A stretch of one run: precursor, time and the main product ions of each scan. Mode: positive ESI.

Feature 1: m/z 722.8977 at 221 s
130.047:4 147.075:17 227.109:5 244.128:100 245.132:16 246.132:6 317.174:5 413.202:4 440.255:5 441.249:4 530.291:4 680.873:6 681.369:9 695.898:4 696.390:9

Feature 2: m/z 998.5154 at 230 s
226.117:37 227.118:5 243.145:5 262.104:8 355.160:51 356.163:9 357.165:7 426.236:8 454.230:44 455.236:19 474.258:5 525.268:24 526.270:10 567.315:24 568.314:6 586.272:5 596.331:13 607.304:6 624.337:64 625.340:23 681.362:8 682.344:6 709.420:9 737.418:36 738.430:13 739.420:8 811.385:7 828.409:58 829.410:33 830.409:8 834.439:5 851.463:8 981.488:20 982.490:8 996.056:6 998.517:100

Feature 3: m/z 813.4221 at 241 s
86.097:16 129.102:23 147.077:12 148.059:14 155.081:20 185.166:14 213.160:12 216.129:13 226.119:10 244.128:100 245.132:14 247.128:38 256.129:13 284.124:82 285.127:14 311.197:10 354.212:8 369.214:27 397.208:39 398.207:10 425.249:8 468.287:10 492.260:9 492.765:10 496.280:19 504.248:13 625.317:11 633.824:17 643.328:63 644.332:24 657.320:14 690.368:10 690.862:12 740.398:11 770.404:10 796.450:14

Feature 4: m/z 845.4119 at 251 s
70.066:6 104.053:5 129.102:5 159.093:7 183.149:100 184.153:14 188.071:15 205.096:21 211.144:55 212.151:7 268.166:11 318.181:19 342.186:5 355.204:7 415.235:75 416.238:25 484.238:9 546.275:6 598.281:7 600.303:6 612.299:6 621.306:5 669.339:4 678.317:6 686.828:7 687.324:5 729.371:7 729.870:5 734.368:7 735.359:5 743.368:13 743.868:7 744.361:7 814.356:6 837.399:5 845.409:88

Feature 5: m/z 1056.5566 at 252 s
155.082:4 214.122:6 284.125:38 285.125:3 342.201:4 369.217:14 397.209:44 398.215:9 468.286:6 478.268:4 496.279:33 497.233:8 497.282:9 526.261:3 560.331:7 582.326:5 593.293:4 610.318:23 611.321:7 625.317:21 626.321:11 709.388:16 710.388:13 711.391:3 712.351:7 713.352:3 821.409:4 825.429:9 838.432:16 839.435:11 843.445:100 844.451:52 845.454:18 925.458:10 926.473:6 1056.557:90

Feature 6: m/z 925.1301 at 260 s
70.067:3 120.082:4 147.072:3 198.092:3 217.133:5 227.100:3 244.128:30 245.133:4 246.132:3 278.146:4 296.156:4 317.188:3 333.062:8 341.182:100 342.186:16 343.189:5 355.058:3 395.231:7 488.242:9 526.273:3 673.354:4 854.418:3 922.008:4

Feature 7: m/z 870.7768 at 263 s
120.079:8 147.079:6 217.089:4 239.070:16 244.128:30 245.136:7 296.161:6 341.182:100 342.187:17 367.239:4 377.216:4 395.232:8 433.171:3 449.138:4 455.149:4 463.169:9 467.141:16 468.139:6 485.152:15 488.253:8 526.271:10 645.355:3 673.336:5 674.331:4 694.351:3 798.913:6 799.392:3

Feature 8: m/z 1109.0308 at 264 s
86.097:6 183.151:14 184.110:6 203.065:6 205.096:6 211.145:31 212.101:46 309.159:4 316.149:11 318.184:6 354.165:4 413.203:6 415.234:100 416.237:22 422.241:18 423.238:5 455.144:4 527.249:8 528.245:4 546.274:12 624.306:5 737.382:9 845.424:6 845.919:4 846.414:5 848.922:5 849.415:4 950.959:38 951.463:28 951.962:22 952.468:10 952.954:4 1006.481:5 1007.490:8 1008.492:5 1109.031:53

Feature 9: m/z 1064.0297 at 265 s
120.079:9 129.102:12 183.149:17 187.110:7 211.144:33 226.120:6 243.109:8 258.109:10 261.126:11 284.161:5 300.191:100 301.195:16 371.193:6 399.262:10 495.230:6 535.266:9 535.771:5 577.318:11 812.437:6 921.016:5 925.499:7 930.505:7 956.475:5 957.491:7 957.843:6 958.162:8 975.480:5 981.021:5 999.564:5 1052.208:6

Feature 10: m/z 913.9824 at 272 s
86.098:15 155.080:15 157.134:29 183.151:30 185.129:28 211.142:23 213.158:15 217.082:14 219.133:38 229.118:26 284.124:97 285.129:21 300.192:100 301.195:13 330.167:15 342.204:15 348.181:21 369.214:21 397.209:45 447.244:18 492.264:14 496.274:33 625.321:28 633.818:24 634.816:14 690.361:29 739.905:15 804.416:13 804.912:13 843.442:76 844.448:35 845.449:16 884.448:31 888.972:13 889.469:14 913.982:28

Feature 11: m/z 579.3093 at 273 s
70.066:26 86.097:37 127.086:20 150.059:14 155.081:31 183.150:54 211.145:20 217.132:17 227.101:15 231.170:50 240.158:10 245.130:18 254.152:14 300.161:27 313.692:25 317.197:11 331.195:16 331.694:10 342.201:40 342.705:29 356.201:29 390.729:78 391.232:28 391.735:12 404.727:100 405.228:69 405.728:18 410.251:34 427.272:11 447.271:22 447.772:11 455.266:16 461.263:16 461.769:11 467.272:21 564.327:15

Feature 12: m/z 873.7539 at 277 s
70.066:17 129.101:7 141.102:8 146.058:15 159.091:22 169.096:9 183.149:59 184.153:8 185.091:8 188.070:100 189.077:11 205.097:45 206.101:7 211.144:45 212.104:23 318.181:19 332.162:7 375.206:7 403.193:8 415.233:88 416.238:26 422.241:9 462.239:8 465.227:9 490.228:9 513.749:9 534.217:19 546.274:9 556.291:11 605.256:34 606.258:13 647.297:8 690.341:17 700.330:8 718.340:56 719.346:21

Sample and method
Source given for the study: food metagenome
Mass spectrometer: maXis
Material: yogurt
Method: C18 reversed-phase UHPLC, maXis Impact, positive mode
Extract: ethanol
Project: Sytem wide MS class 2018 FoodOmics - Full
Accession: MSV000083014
